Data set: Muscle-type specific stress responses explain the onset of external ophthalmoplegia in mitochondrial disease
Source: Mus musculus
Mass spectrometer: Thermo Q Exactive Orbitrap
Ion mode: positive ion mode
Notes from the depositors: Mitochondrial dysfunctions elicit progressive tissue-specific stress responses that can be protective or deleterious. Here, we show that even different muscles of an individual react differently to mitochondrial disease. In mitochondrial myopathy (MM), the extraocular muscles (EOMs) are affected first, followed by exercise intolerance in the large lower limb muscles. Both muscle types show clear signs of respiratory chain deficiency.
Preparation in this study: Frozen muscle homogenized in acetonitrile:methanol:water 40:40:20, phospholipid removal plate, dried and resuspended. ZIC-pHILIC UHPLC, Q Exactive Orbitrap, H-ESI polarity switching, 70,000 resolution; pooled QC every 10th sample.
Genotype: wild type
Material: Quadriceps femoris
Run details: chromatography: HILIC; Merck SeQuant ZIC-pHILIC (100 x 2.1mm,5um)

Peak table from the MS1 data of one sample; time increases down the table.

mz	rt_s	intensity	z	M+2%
281.140	338	1.3e6	1	25
298.167	338	7.6e5	-	-
160.097	338	4.2e5	-	-
401.196	338	1.1e5	-	-
229.135	338	1.1e5	-	-
319.096	338	9.8e4	-	-
154.107	339	1.4e6	-	-
303.122	339	1.1e6	1	-
297.170	339	2.1e5	-	-
216.067	339	1.2e5	-	-
89.060	339	1.1e5	-	-
188.201	339	1.1e5	-	-
229.064	339	1.0e5	-	-
180.102	339	9.0e4	-	-
137.046	340	5.3e5	-	-
261.121	340	1.8e5	-	-
372.186	341	1.7e5	-	-
139.098	341	1.3e5	-	-
257.080	341	1.1e5	-	-
119.070	343	1.9e6	-	-
239.139	343	1.6e6	-	-
254.141	343	1.1e6	-	-
59.061	343	7.5e5	-	-
259.096	343	7.3e5	-	-
237.114	343	5.8e5	1	-
159.063	343	4.3e5	-	-
72.081	343	3.9e5	-	-
200.237	343	3.4e5	1	-
254.111	343	3.0e5	-	-
253.144	343	2.8e5	-	-
280.144	343	2.8e5	-	-
208.099	343	2.4e5	-	-
193.134	343	2.4e5	-	-
210.114	343	2.2e5	-	-
236.118	343	1.8e5	-	-
384.203	343	1.7e5	-	-
98.096	343	1.7e5	-	-
175.108	343	1.7e5	-	-
263.130	343	1.6e5	-	-
258.100	343	1.6e5	-	-
326.198	343	1.5e5	-	-
229.173	343	1.4e5	-	-
191.085	343	1.4e5	-	-
340.177	343	1.2e5	-	-
187.058	343	1.1e5	-	-
264.232	343	9.9e4	-	-
112.076	343	9.7e4	-	-
257.149	343	9.7e4	-	-
113.107	343	8.9e4	-	-
305.122	343	8.3e4	-	-
264.095	343	7.9e4	-	-
201.052	344	7.5e5	1	-
165.076	344	5.3e5	-	-
193.088	344	1.1e5	-	-
315.158	344	9.8e4	-	-
85.028	346	7.8e4	-	-
229.136	348	1.0e5	-	-
302.125	350	7.1e5	-	-
240.142	350	2.3e5	-	-
165.095	350	1.7e5	-	-
150.089	350	1.1e5	-	-
296.122	351	3.1e5	-	-
219.098	351	2.5e5	-	-
304.175	351	1.3e5	-	-
128.071	351	1.1e5	-	-
85.028	352	2.1e5	-	-
274.140	353	8.8e5	1	-
239.102	353	7.5e5	-	-
137.056	353	5.0e5	-	-
330.060	353	3.2e5	-	-
267.120	353	3.1e5	-	-
292.121	353	2.9e5	-	-
225.054	353	2.7e5	-	-
70.065	353	2.0e5	-	-
144.138	353	1.6e5	-	-
291.106	353	1.4e5	-	-
367.198	353	1.1e5	-	-
234.133	353	1.0e5	-	-
88.076	354	5.9e5	-	-
312.166	354	5.8e5	-	-
310.131	354	4.3e5	-	-
72.081	354	4.1e5	-	-
58.065	354	3.9e5	-	-
227.128	354	2.9e5	-	-
201.123	354	2.7e5	-	-
164.038	354	2.6e5	-	-
375.141	354	1.9e5	-	-
209.117	354	1.9e5	-	-
332.185	354	1.2e5	-	-
83.056	354	1.1e5	-	-
137.038	355	1.3e6	-	-
255.139	355	4.5e5	-	-
310.176	355	2.9e5	-	-
245.138	355	1.4e5	-	-
191.107	355	1.3e5	-	-
137.040	357	1.9e6	-	-
182.104	357	1.4e6	-	-
178.072	357	7.8e5	-	-
175.002	357	7.6e5	-	-
130.050	357	7.3e5	-	-
74.071	357	2.4e5	-	-
156.077	357	2.2e5	-	-
329.005	357	2.1e5	-	-
315.166	357	1.8e5	-	-
375.177	357	1.3e5	-	-
59.049	357	1.2e5	-	-
190.107	358	1.0e6	-	-
250.105	358	4.2e5	-	-
55.029	358	3.5e5	-	-
163.133	358	3.2e5	-	-
217.107	358	3.2e5	-	-
213.123	358	3.0e5	-	-
59.073	358	2.8e5	-	-
319.140	358	2.4e5	-	-
61.040	359	1.8e6	-	-
263.168	359	1.8e6	1	-
161.092	359	1.3e6	-	-
119.035	359	1.2e6	-	-
229.166	359	4.5e5	-	-
217.118	359	4.5e5	-	-
118.050	359	3.5e5	-	-
76.039	359	3.1e5	-	-
146.081	359	2.2e5	-	-
256.165	359	2.1e5	-	-
227.114	359	2.0e5	-	-
110.034	359	1.9e5	-	-
90.091	359	1.8e5	-	-
129.102	359	1.2e5	-	-
84.081	359	1.2e5	-	-
206.102	360	9.1e5	-	-
154.072	360	8.8e5	-	-
148.097	360	6.2e5	-	-
297.131	360	6.0e5	-	-
274.081	360	3.9e5	-	-
194.118	360	3.9e5	-	-
200.054	360	3.0e5	-	-
116.107	360	2.3e5	-	-
307.151	360	2.0e5	-	-
89.071	360	1.3e5	-	-
228.098	361	1.4e6	1	-
137.002	361	8.3e5	-	-
283.129	361	2.1e5	-	-
188.201	361	1.5e5	-	-
119.035	362	8.0e5	-	-
85.028	362	5.7e5	-	-
67.029	362	3.1e5	-	-
304.150	362	2.1e5	-	-
151.097	362	1.9e5	-	-
183.102	362	1.6e5	-	-
112.051	364	1.4e6	-	-
100.076	364	9.4e5	-	-
197.078	364	5.9e5	-	-
102.091	364	3.3e5	-	-
244.129	364	3.1e5	-	-
159.113	364	2.6e5	-	-
198.185	364	1.7e5	-	-
59.073	365	3.5e5	-	-
160.031	365	3.3e5	-	-
323.146	365	3.2e5	-	-
229.247	365	1.2e5	-	-
364.136	366	7.9e5	-	-
61.033	366	1.4e5	-	-
85.028	367	6.8e5	-	-
455.188	367	1.7e5	-	-
70.065	368	2.2e5	-	-
196.170	368	9.0e4	-	-
132.109	369	3.6e5	-	-
204.107	369	2.5e5	-	-
228.232	369	1.1e5	-	-
198.087	371	2.9e5	-	-
269.113	371	2.7e5	-	-
132.113	374	1.6e5	-	-
310.139	375	2.9e5	-	-
432.270	375	2.1e5	-	-
62.037	376	1.4e6	-	-
122.069	376	2.3e5	-	-
173.129	378	4.8e5	-	-
274.092	378	1.9e5	-	-
61.046	378	1.5e5	-	-
85.028	379	2.0e6	-	-
58.065	379	1.3e6	-	-
219.098	379	6.5e5	-	-
133.099	379	5.5e5	-	-
261.127	379	4.3e5	-	-
132.109	379	4.2e5	-	-
407.239	380	2.0e6	1	-
61.038	380	1.2e6	-	-
130.050	380	6.7e5	-	-
132.095	380	5.1e5	-	-
129.066	380	4.7e5	-	-
156.138	381	8.3e5	-	-
490.198	381	7.4e5	-	-
120.102	381	6.6e5	-	-
132.142	381	3.5e5	-	-
148.060	381	2.1e5	-	-
56.013	382	1.8e5	-	-
381.085	385	7.6e5	-	-
209.092	385	6.2e5	-	-
360.107	386	7.2e5	-	-
91.687	386	2.5e5	-	-
